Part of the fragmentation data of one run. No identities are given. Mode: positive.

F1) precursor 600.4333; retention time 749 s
	(81.030,57)
	(115.116,88)
	(115.966,37)
	(123.040,63)
	(173.154,52)
	(179.000,100)
	(185.137,37)
	(194.995,48)
	(214.158,35)
	(224.104,35)
	(228.996,40)
	(263.122,38)
	(270.284,37)
	(341.156,41)
	(344.770,40)
	(357.069,42)
	(397.301,40)
	(505.214,42)

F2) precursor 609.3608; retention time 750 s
	(86.097,3)
	(115.116,2)
	(151.076,3)
	(155.065,2)
	(191.102,2)
	(249.076,2)
	(254.980,2)
	(277.147,2)
	(294.945,2)
	(310.312,3)
	(319.169,2)
	(320.264,3)
	(413.164,2)
	(455.328,3)
	(527.596,3)
	(586.877,3)
	(607.303,5)
	(609.362,100)

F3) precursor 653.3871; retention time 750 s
	(117.091,3)
	(151.109,2)
	(167.034,3)
	(184.072,5)
	(197.015,3)
	(299.063,4)
	(324.300,4)
	(340.110,2)
	(368.388,4)
	(369.390,3)
	(457.012,2)
	(469.198,3)
	(608.445,2)
	(634.643,4)
	(635.642,4)
	(650.378,2)
	(651.342,3)
	(653.385,100)

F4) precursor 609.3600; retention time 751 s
	(107.971,4)
	(123.040,4)
	(126.026,4)
	(159.978,3)
	(179.102,3)
	(186.141,3)
	(188.002,3)
	(251.056,3)
	(253.102,3)
	(274.046,3)
	(293.226,4)
	(295.118,3)
	(382.212,4)
	(439.242,3)
	(446.797,3)
	(522.369,3)
	(607.351,4)
	(609.359,100)

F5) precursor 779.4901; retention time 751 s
	(137.058,18)
	(155.986,11)
	(184.073,49)
	(215.967,11)
	(250.117,12)
	(254.967,19)
	(317.946,12)
	(371.103,13)
	(693.992,100)
	(694.993,23)
	(736.042,47)
	(737.042,15)
	(740.309,12)
	(741.381,13)
	(776.614,11)
	(777.479,43)
	(777.622,12)
	(779.487,59)

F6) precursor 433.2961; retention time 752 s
	(118.998,44)
	(124.132,29)
	(164.985,29)
	(165.107,28)
	(179.002,98)
	(180.992,29)
	(193.021,30)
	(197.018,32)
	(229.001,46)
	(251.121,35)
	(267.088,61)
	(288.235,34)
	(288.998,31)
	(354.669,30)
	(380.279,34)
	(394.118,40)
	(431.194,33)
	(433.300,100)

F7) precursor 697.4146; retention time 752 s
	(123.042,6)
	(123.121,4)
	(151.114,6)
	(202.123,4)
	(211.008,5)
	(215.084,3)
	(230.005,4)
	(271.108,4)
	(311.216,4)
	(311.296,4)
	(350.950,3)
	(355.064,3)
	(436.319,4)
	(483.266,3)
	(675.602,3)
	(695.541,4)
	(695.627,4)
	(697.413,100)

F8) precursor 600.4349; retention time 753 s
	(81.030,59)
	(83.090,35)
	(115.112,100)
	(124.044,35)
	(154.944,34)
	(173.157,59)
	(179.000,67)
	(180.986,47)
	(197.007,41)
	(210.989,50)
	(213.005,79)
	(214.152,61)
	(228.994,39)
	(230.011,36)
	(247.007,34)
	(263.158,38)
	(291.808,39)
	(539.162,34)

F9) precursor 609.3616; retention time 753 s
	(83.088,6)
	(90.024,3)
	(90.978,3)
	(111.082,3)
	(175.113,4)
	(180.074,3)
	(194.989,3)
	(271.118,5)
	(281.042,3)
	(299.259,3)
	(354.703,3)
	(355.071,3)
	(355.136,4)
	(371.106,4)
	(437.249,3)
	(607.374,5)
	(607.562,3)
	(609.362,100)

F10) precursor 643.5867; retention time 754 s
	(80.950,14)
	(81.069,13)
	(137.007,36)
	(137.138,15)
	(155.021,20)
	(171.014,16)
	(179.127,13)
	(181.120,14)
	(195.141,15)
	(223.072,13)
	(251.012,15)
	(361.349,14)
	(391.311,27)
	(591.368,17)
	(603.498,14)
	(611.374,14)
	(641.944,16)
	(643.590,100)

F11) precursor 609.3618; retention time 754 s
	(119.088,4)
	(139.081,3)
	(175.042,3)
	(239.096,4)
	(239.883,3)
	(271.120,3)
	(287.158,4)
	(295.120,3)
	(309.132,3)
	(316.904,3)
	(323.171,2)
	(357.080,3)
	(408.253,3)
	(446.728,2)
	(477.042,2)
	(607.522,4)
	(607.562,3)
	(609.362,100)

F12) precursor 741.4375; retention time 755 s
	(89.064,7)
	(121.101,8)
	(139.989,6)
	(147.078,6)
	(149.047,8)
	(184.072,10)
	(239.095,10)
	(281.058,8)
	(283.033,8)
	(299.063,12)
	(300.066,6)
	(315.137,6)
	(344.972,6)
	(379.168,6)
	(383.215,7)
	(434.315,6)
	(682.041,7)
	(741.441,100)

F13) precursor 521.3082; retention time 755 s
	(91.041,4)
	(111.045,3)
	(123.044,4)
	(123.121,3)
	(187.057,3)
	(207.096,4)
	(249.127,4)
	(264.275,3)
	(268.132,3)
	(270.061,3)
	(270.312,6)
	(271.120,4)
	(282.063,4)
	(299.063,7)
	(402.847,3)
	(457.738,3)
	(487.378,3)
	(521.307,100)

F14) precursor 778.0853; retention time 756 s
	(87.100,13)
	(162.976,14)
	(184.073,94)
	(195.102,13)
	(203.045,13)
	(223.066,17)
	(225.932,30)
	(269.146,15)
	(317.938,17)
	(356.067,16)
	(358.072,13)
	(371.107,18)
	(409.948,15)
	(693.994,100)
	(694.990,41)
	(736.039,35)
	(774.567,16)
	(775.551,25)

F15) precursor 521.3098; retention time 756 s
	(80.948,5)
	(139.107,4)
	(155.033,5)
	(157.087,3)
	(169.085,3)
	(177.088,3)
	(184.074,5)
	(191.900,4)
	(240.868,5)
	(267.045,5)
	(271.183,3)
	(281.039,4)
	(293.041,4)
	(307.930,4)
	(356.050,3)
	(477.832,4)
	(519.374,6)
	(521.310,100)

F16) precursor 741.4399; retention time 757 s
	(99.082,7)
	(148.088,6)
	(149.043,7)
	(230.157,7)
	(281.049,7)
	(284.807,7)
	(339.224,7)
	(355.084,9)
	(358.154,6)
	(364.923,6)
	(386.891,6)
	(433.308,10)
	(574.453,6)
	(597.482,10)
	(603.538,9)
	(691.961,7)
	(695.429,7)
	(741.436,100)

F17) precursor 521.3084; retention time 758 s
	(111.116,3)
	(119.087,5)
	(121.104,4)
	(183.064,3)
	(191.180,5)
	(193.159,3)
	(198.083,3)
	(207.134,3)
	(223.070,4)
	(223.097,3)
	(225.044,3)
	(237.111,4)
	(299.063,4)
	(300.077,3)
	(481.008,3)
	(487.941,3)
	(519.356,3)
	(521.309,100)

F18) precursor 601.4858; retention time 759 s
	(124.090,14)
	(164.987,14)
	(177.013,14)
	(179.002,29)
	(190.912,20)
	(194.997,33)
	(197.011,17)
	(198.990,14)
	(199.095,15)
	(214.005,16)
	(215.003,19)
	(225.040,17)
	(228.999,55)
	(234.887,17)
	(237.107,18)
	(291.121,15)
	(599.450,14)
	(601.494,100)

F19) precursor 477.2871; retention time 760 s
	(140.068,4)
	(153.003,6)
	(223.119,7)
	(253.044,37)
	(254.047,5)
	(271.054,5)
	(287.116,4)
	(309.106,11)
	(365.169,40)
	(366.175,5)
	(383.180,6)
	(384.180,5)
	(421.233,28)
	(422.237,14)
	(427.806,4)
	(475.209,8)
	(475.395,17)
	(477.283,100)

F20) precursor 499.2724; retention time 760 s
	(80.949,13)
	(169.089,14)
	(171.026,15)
	(172.964,11)
	(200.878,11)
	(213.018,13)
	(237.108,12)
	(313.204,13)
	(333.111,12)
	(351.996,13)
	(359.247,16)
	(375.219,12)
	(391.306,13)
	(413.216,13)
	(434.940,13)
	(475.403,31)
	(497.272,19)
	(499.278,100)

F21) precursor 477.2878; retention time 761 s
	(95.017,12)
	(137.007,13)
	(222.119,10)
	(253.042,38)
	(265.158,11)
	(280.882,15)
	(309.106,41)
	(345.149,11)
	(363.169,10)
	(365.169,100)
	(372.651,13)
	(377.719,11)
	(383.174,19)
	(407.025,15)
	(421.227,16)
	(422.244,13)
	(461.260,17)
	(475.414,20)

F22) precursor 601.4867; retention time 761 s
	(122.107,15)
	(133.089,24)
	(179.006,25)
	(193.089,17)
	(194.992,28)
	(195.105,16)
	(195.996,32)
	(196.971,24)
	(197.010,29)
	(210.990,25)
	(213.008,40)
	(216.994,17)
	(227.070,20)
	(229.002,37)
	(395.014,15)
	(436.215,16)
	(599.451,17)
	(601.485,100)

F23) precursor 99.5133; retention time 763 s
	(79.000,26)
	(84.996,8)
	(88.005,66)
	(89.003,40)
	(93.000,4)
	(93.057,6)
	(97.010,100)
	(97.122,6)
	(98.007,16)

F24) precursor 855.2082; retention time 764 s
	(184.073,8)
	(267.003,8)
	(268.000,7)
	(297.077,12)
	(299.066,8)
	(300.059,18)
	(355.066,5)
	(356.071,10)
	(359.020,6)
	(360.029,9)
	(371.108,12)
	(372.107,10)
	(446.124,7)
	(447.123,10)
	(449.113,6)
	(809.002,8)
	(810.009,9)
	(855.206,100)

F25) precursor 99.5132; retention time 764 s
	(76.934,6)
	(79.002,21)
	(79.998,10)
	(81.058,10)
	(82.042,7)
	(83.999,8)
	(88.005,66)
	(89.001,36)
	(92.951,6)
	(93.004,11)
	(97.011,100)
	(97.083,5)
	(98.010,47)

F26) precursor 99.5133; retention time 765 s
	(79.001,9)
	(79.998,5)
	(84.937,4)
	(84.993,4)
	(88.005,65)
	(89.003,17)
	(92.950,3)
	(96.931,3)
	(97.010,100)
	(98.009,20)

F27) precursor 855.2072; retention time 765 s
	(207.034,9)
	(223.063,12)
	(226.043,13)
	(267.000,9)
	(281.051,11)
	(283.052,11)
	(299.063,10)
	(355.069,13)
	(356.066,15)
	(357.076,10)
	(371.096,8)
	(372.107,14)
	(373.096,11)
	(808.003,7)
	(808.992,7)
	(809.034,6)
	(852.239,7)
	(855.206,100)

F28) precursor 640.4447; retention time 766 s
	(95.089,7)
	(111.081,5)
	(115.114,4)
	(118.998,7)
	(121.014,10)
	(137.008,8)
	(155.001,4)
	(158.022,4)
	(323.149,4)
	(337.268,4)
	(338.169,5)
	(338.236,4)
	(387.044,6)
	(408.800,5)
	(410.295,5)
	(552.738,4)
	(601.489,5)
	(640.448,100)

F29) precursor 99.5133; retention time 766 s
	(79.002,13)
	(79.998,2)
	(83.997,5)
	(87.897,4)
	(88.005,55)
	(88.043,3)
	(88.087,2)
	(89.003,40)
	(93.059,3)
	(97.011,100)
	(97.952,8)
	(98.006,69)

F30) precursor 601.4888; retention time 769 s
	(111.081,15)
	(123.041,20)
	(164.986,16)
	(165.091,16)
	(167.114,18)
	(170.203,14)
	(177.125,14)
	(179.010,13)
	(181.001,19)
	(194.996,37)
	(197.013,21)
	(213.008,36)
	(214.988,19)
	(216.987,14)
	(229.008,14)
	(317.787,15)
	(354.122,15)
	(601.491,100)

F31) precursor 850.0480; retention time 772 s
	(184.074,21)
	(195.100,4)
	(227.931,3)
	(285.013,3)
	(309.128,4)
	(319.934,5)
	(351.034,4)
	(359.945,6)
	(371.110,3)
	(431.951,4)
	(445.116,4)
	(451.956,4)
	(471.956,4)
	(635.976,4)
	(675.965,10)
	(807.998,100)
	(808.995,16)
	(850.050,13)

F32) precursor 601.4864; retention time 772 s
	(107.047,15)
	(117.959,16)
	(123.043,17)
	(143.017,12)
	(144.073,11)
	(164.986,34)
	(179.002,38)
	(180.982,20)
	(198.011,20)
	(213.006,25)
	(214.990,14)
	(216.982,13)
	(227.058,15)
	(229.003,56)
	(281.107,17)
	(293.131,12)
	(337.077,12)
	(601.479,100)

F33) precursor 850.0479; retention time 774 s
	(114.072,4)
	(115.966,4)
	(124.998,4)
	(184.072,26)
	(227.924,4)
	(235.975,4)
	(272.166,4)
	(299.069,4)
	(309.280,4)
	(355.070,6)
	(371.101,6)
	(543.953,6)
	(675.981,10)
	(807.925,4)
	(808.001,100)
	(809.001,14)
	(847.615,5)
	(850.042,16)

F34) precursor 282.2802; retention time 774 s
	(82.078,15)
	(86.059,14)
	(115.967,16)
	(128.109,14)
	(192.878,14)
	(213.901,12)
	(218.880,13)
	(230.862,16)
	(231.982,12)
	(238.877,31)
	(241.867,13)
	(243.885,27)
	(259.896,22)
	(261.892,100)
	(264.157,13)
	(265.114,14)
	(279.908,49)
	(282.281,30)

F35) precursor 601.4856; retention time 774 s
	(80.948,15)
	(82.947,17)
	(133.085,13)
	(171.030,14)
	(179.001,41)
	(182.870,15)
	(194.994,20)
	(198.991,13)
	(213.003,24)
	(217.011,20)
	(267.124,23)
	(283.091,16)
	(295.148,15)
	(347.176,13)
	(517.377,13)
	(520.492,15)
	(599.477,27)
	(601.483,100)

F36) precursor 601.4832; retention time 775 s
	(107.087,13)
	(113.058,26)
	(119.055,12)
	(134.092,12)
	(164.989,15)
	(179.001,26)
	(180.975,17)
	(195.000,23)
	(196.006,16)
	(197.010,14)
	(199.004,13)
	(229.003,28)
	(249.073,15)
	(281.105,16)
	(399.282,12)
	(538.004,13)
	(599.503,14)
	(601.484,100)

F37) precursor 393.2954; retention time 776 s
	(93.955,38)
	(118.968,32)
	(123.045,46)
	(149.025,32)
	(184.074,100)
	(189.973,37)
	(210.127,41)
	(248.787,34)
	(291.174,35)
	(294.068,49)
	(302.962,34)
	(317.051,40)
	(333.208,39)
	(371.723,39)
	(372.106,51)
	(380.784,40)
	(391.158,35)
	(391.275,38)

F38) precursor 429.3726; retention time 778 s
	(141.987,20)
	(165.094,65)
	(166.096,33)
	(173.020,20)
	(184.075,28)
	(191.103,26)
	(209.027,33)
	(219.149,22)
	(223.059,17)
	(224.069,28)
	(225.041,34)
	(242.850,18)
	(362.809,24)
	(371.162,24)
	(388.782,36)
	(391.117,18)
	(427.310,20)
	(429.373,100)

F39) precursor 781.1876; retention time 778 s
	(184.073,14)
	(223.069,3)
	(267.002,3)
	(281.052,2)
	(285.007,3)
	(299.062,2)
	(300.063,3)
	(302.062,3)
	(355.074,2)
	(356.072,3)
	(360.036,2)
	(371.098,3)
	(372.102,6)
	(373.101,4)
	(429.091,3)
	(693.991,5)
	(779.514,2)
	(781.188,100)

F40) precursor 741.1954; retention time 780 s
	(147.067,14)
	(149.046,31)
	(167.057,14)
	(221.085,12)
	(225.045,21)
	(239.097,19)
	(281.050,25)
	(299.063,100)
	(300.059,25)
	(301.060,19)
	(344.975,17)
	(359.029,49)
	(415.035,16)
	(429.089,47)
	(430.089,19)
	(503.105,40)
	(504.109,14)
	(505.098,12)

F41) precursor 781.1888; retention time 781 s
	(125.003,7)
	(184.075,100)
	(267.006,9)
	(269.937,6)
	(271.151,7)
	(281.056,10)
	(299.074,14)
	(300.064,7)
	(355.078,13)
	(357.073,7)
	(391.216,6)
	(445.125,8)
	(448.126,9)
	(561.986,6)
	(693.983,8)
	(767.419,6)
	(779.549,9)
	(781.190,92)

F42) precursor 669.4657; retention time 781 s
	(80.950,5)
	(123.048,5)
	(183.066,6)
	(199.134,6)
	(218.996,7)
	(226.944,5)
	(238.119,5)
	(255.121,7)
	(279.154,6)
	(309.261,5)
	(359.035,6)
	(361.918,5)
	(436.234,5)
	(642.893,6)
	(643.593,8)
	(644.609,6)
	(667.286,6)
	(669.470,100)

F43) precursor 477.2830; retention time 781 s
	(80.948,8)
	(82.943,4)
	(136.055,8)
	(137.059,5)
	(138.907,6)
	(169.129,4)
	(171.014,6)
	(197.007,4)
	(221.116,4)
	(227.014,4)
	(303.837,6)
	(314.274,4)
	(347.142,7)
	(405.104,4)
	(453.969,4)
	(475.324,9)
	(475.397,11)
	(477.284,100)

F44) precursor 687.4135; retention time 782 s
	(115.963,7)
	(125.004,9)
	(145.106,7)
	(170.039,7)
	(184.075,60)
	(185.079,15)
	(190.905,8)
	(207.008,8)
	(272.195,8)
	(290.251,8)
	(311.157,9)
	(355.070,9)
	(357.151,8)
	(374.893,8)
	(386.165,8)
	(685.351,8)
	(685.546,11)
	(687.421,100)

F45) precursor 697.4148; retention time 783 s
	(80.948,6)
	(117.959,6)
	(170.056,9)
	(184.075,15)
	(190.903,6)
	(213.112,6)
	(244.100,6)
	(251.914,6)
	(263.176,6)
	(279.002,8)
	(312.298,7)
	(339.180,7)
	(446.912,7)
	(533.000,6)
	(563.338,6)
	(619.465,6)
	(695.080,6)
	(697.415,100)

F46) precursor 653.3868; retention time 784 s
	(115.115,6)
	(133.083,6)
	(134.098,4)
	(155.031,5)
	(170.146,5)
	(173.149,5)
	(186.077,5)
	(299.066,6)
	(302.131,4)
	(330.929,4)
	(335.191,5)
	(352.798,6)
	(387.155,6)
	(407.287,4)
	(427.235,4)
	(432.248,5)
	(605.166,7)
	(653.386,100)

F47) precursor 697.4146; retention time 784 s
	(80.950,5)
	(107.088,4)
	(137.096,9)
	(170.058,4)
	(173.023,6)
	(184.074,9)
	(214.080,4)
	(247.874,5)
	(251.126,6)
	(278.147,5)
	(360.999,4)
	(480.149,4)
	(545.684,5)
	(625.334,4)
	(629.966,6)
	(665.975,6)
	(684.619,4)
	(697.412,100)

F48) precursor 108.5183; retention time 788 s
	(85.993,15)
	(88.006,27)
	(92.948,12)
	(97.010,100)
	(98.014,92)
	(98.950,12)
	(106.016,12)

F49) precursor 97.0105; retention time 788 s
	(85.008,16)
	(88.004,50)
	(94.015,11)
	(97.011,100)

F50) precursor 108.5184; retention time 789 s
	(79.000,47)
	(88.006,66)
	(89.005,36)
	(94.011,15)
	(97.010,56)
	(98.014,62)
	(98.976,12)
	(106.014,100)
	(107.017,44)

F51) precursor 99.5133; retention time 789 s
	(79.000,23)
	(80.001,3)
	(80.094,2)
	(81.044,1)
	(83.997,2)
	(86.945,1)
	(87.003,2)
	(88.005,68)
	(89.003,18)
	(91.006,2)
	(91.994,2)
	(93.003,2)
	(94.944,1)
	(97.010,100)
	(98.007,36)

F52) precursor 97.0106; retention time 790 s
	(77.941,7)
	(82.034,12)
	(88.006,29)
	(97.011,100)

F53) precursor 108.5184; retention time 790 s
	(78.000,8)
	(78.999,15)
	(81.998,8)
	(87.002,6)
	(88.006,55)
	(94.013,7)
	(94.946,6)
	(97.010,43)
	(98.014,100)
	(100.014,8)
	(100.080,2)
	(102.957,3)
	(106.016,43)
	(107.018,27)

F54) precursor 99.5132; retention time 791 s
	(79.000,15)
	(79.998,2)
	(80.998,1)
	(83.997,3)
	(84.120,2)
	(87.982,1)
	(88.005,43)
	(88.114,1)
	(89.003,15)
	(91.010,1)
	(92.007,1)
	(93.004,2)
	(97.010,100)
	(98.009,33)

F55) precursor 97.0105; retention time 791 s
	(79.000,20)
	(83.996,6)
	(88.005,56)
	(97.010,100)

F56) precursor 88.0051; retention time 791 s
	(77.500,100)
	(84.001,55)
	(88.005,90)

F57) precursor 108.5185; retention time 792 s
	(75.943,4)
	(80.941,4)
	(84.000,4)
	(87.009,4)
	(88.006,40)
	(89.006,6)
	(97.011,26)
	(97.110,2)
	(98.014,100)
	(98.066,2)
	(100.007,9)
	(101.039,5)
	(101.065,2)
	(101.131,3)
	(106.015,34)

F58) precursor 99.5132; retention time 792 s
	(76.934,1)
	(79.000,21)
	(79.999,8)
	(80.996,2)
	(84.000,4)
	(88.005,67)
	(89.003,29)
	(93.006,1)
	(93.057,3)
	(95.958,2)
	(96.987,1)
	(97.011,100)
	(97.978,1)
	(98.009,50)

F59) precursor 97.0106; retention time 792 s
	(79.001,19)
	(80.948,11)
	(88.006,60)
	(93.957,7)
	(94.011,5)
	(97.011,100)

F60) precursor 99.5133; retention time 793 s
	(76.934,1)
	(79.000,15)
	(79.998,6)
	(80.999,2)
	(83.999,4)
	(85.881,1)
	(88.005,63)
	(89.003,24)
	(97.010,100)
	(98.008,48)

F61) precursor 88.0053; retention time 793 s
	(78.999,53)
	(80.947,71)
	(81.994,25)
	(83.929,44)
	(84.003,100)
	(88.008,58)

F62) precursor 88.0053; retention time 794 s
	(84.005,91)
	(85.005,69)
	(85.938,50)
	(86.123,31)
	(88.005,100)

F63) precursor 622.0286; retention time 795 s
	(182.967,3)
	(227.922,2)
	(229.923,2)
	(232.919,4)
	(245.933,2)
	(247.933,3)
	(267.942,3)
	(269.937,2)
	(287.949,3)
	(289.947,5)
	(290.007,2)
	(311.943,2)
	(329.960,3)
	(332.940,2)
	(394.943,3)
	(477.994,3)
	(540.009,10)
	(622.029,100)

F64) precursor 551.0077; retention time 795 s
	(95.011,15)
	(115.963,14)
	(119.956,16)
	(150.914,18)
	(206.068,15)
	(216.953,14)
	(471.980,15)
	(526.488,16)
	(527.992,100)
	(528.492,16)
	(529.486,24)
	(530.495,15)
	(531.973,15)
	(537.002,77)
	(537.496,23)
	(537.999,64)
	(538.513,18)
	(539.986,32)

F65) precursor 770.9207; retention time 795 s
	(138.055,49)
	(140.066,25)
	(171.025,28)
	(175.962,24)
	(184.076,60)
	(185.080,28)
	(186.075,23)
	(204.089,99)
	(238.984,27)
	(264.269,100)
	(279.001,29)
	(280.991,28)
	(282.280,33)
	(381.040,38)
	(389.313,23)
	(614.636,23)
	(618.387,25)
	(620.358,27)

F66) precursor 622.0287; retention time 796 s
	(206.968,4)
	(212.915,6)
	(227.924,3)
	(228.910,2)
	(245.933,7)
	(287.940,3)
	(288.929,3)
	(289.946,3)
	(329.960,2)
	(333.958,5)
	(351.963,3)
	(414.982,3)
	(455.990,4)
	(476.007,3)
	(477.985,6)
	(540.011,11)
	(558.019,5)
	(622.029,100)

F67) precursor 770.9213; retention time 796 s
	(82.039,21)
	(144.066,93)
	(184.072,48)
	(186.079,57)
	(200.985,26)
	(204.088,100)
	(231.042,18)
	(240.085,17)
	(264.277,37)
	(266.278,18)
	(271.874,21)
	(292.991,19)
	(308.089,23)
	(432.246,18)
	(578.284,20)
	(584.101,23)
	(617.378,19)
	(673.416,20)

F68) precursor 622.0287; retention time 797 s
	(204.976,3)
	(206.965,3)
	(227.923,3)
	(244.923,3)
	(245.935,4)
	(247.935,3)
	(309.951,4)
	(311.944,2)
	(331.953,3)
	(351.957,3)
	(393.969,3)
	(394.968,2)
	(413.984,3)
	(475.992,3)
	(540.005,10)
	(558.026,3)
	(570.784,3)
	(622.027,100)

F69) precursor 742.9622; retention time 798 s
	(97.027,17)
	(138.056,17)
	(186.080,38)
	(204.086,69)
	(264.224,14)
	(264.268,100)
	(265.273,15)
	(291.092,28)
	(349.756,15)
	(445.746,16)
	(491.908,17)
	(585.879,19)
	(605.682,16)
	(621.484,14)
	(632.639,20)
	(685.244,15)
	(741.393,14)
	(741.449,33)

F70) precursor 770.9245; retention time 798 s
	(107.966,12)
	(138.058,18)
	(140.070,11)
	(186.080,15)
	(198.052,12)
	(204.089,100)
	(217.096,12)
	(265.265,12)
	(279.008,20)
	(312.883,14)
	(467.714,11)
	(567.099,14)
	(588.440,11)
	(608.863,12)
	(618.386,11)
	(633.592,12)
	(762.923,11)
	(766.925,12)

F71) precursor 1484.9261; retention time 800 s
	(126.054,10)
	(186.077,35)
	(186.115,7)
	(198.043,8)
	(204.087,100)
	(242.060,10)
	(264.270,12)
	(366.141,26)
	(632.632,14)
	(650.648,9)
	(835.329,8)
	(836.267,8)
	(1053.434,8)
	(1141.344,11)
	(1159.823,8)
	(1466.912,16)
	(1467.927,11)
	(1468.913,14)

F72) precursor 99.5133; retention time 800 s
	(75.951,2)
	(76.933,3)
	(78.001,7)
	(78.931,3)
	(79.001,15)
	(79.997,8)
	(84.997,4)
	(87.005,26)
	(88.004,46)
	(88.023,11)
	(89.003,33)
	(93.002,7)
	(93.945,3)
	(96.010,44)
	(97.011,100)
	(98.008,26)

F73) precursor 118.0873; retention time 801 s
	(75.954,3)
	(76.934,13)
	(77.933,2)
	(80.941,2)
	(85.008,2)
	(85.949,1)
	(90.904,3)
	(90.961,2)
	(94.945,5)
	(95.011,2)
	(102.951,1)
	(105.947,3)
	(108.014,2)
	(110.954,2)
	(113.955,1)
	(116.025,2)
	(118.087,100)

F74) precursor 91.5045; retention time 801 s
	(78.999,26)
	(79.019,8)
	(79.952,10)
	(79.998,33)
	(83.996,3)
	(84.993,8)
	(86.018,9)
	(88.005,100)
	(88.023,16)
	(89.002,88)

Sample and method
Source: Mus musculus
Mass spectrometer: maXis 4G
Setting: germ-free
Material: peripheral blood plasma
Extract: methanol
Dose: undiluted
Data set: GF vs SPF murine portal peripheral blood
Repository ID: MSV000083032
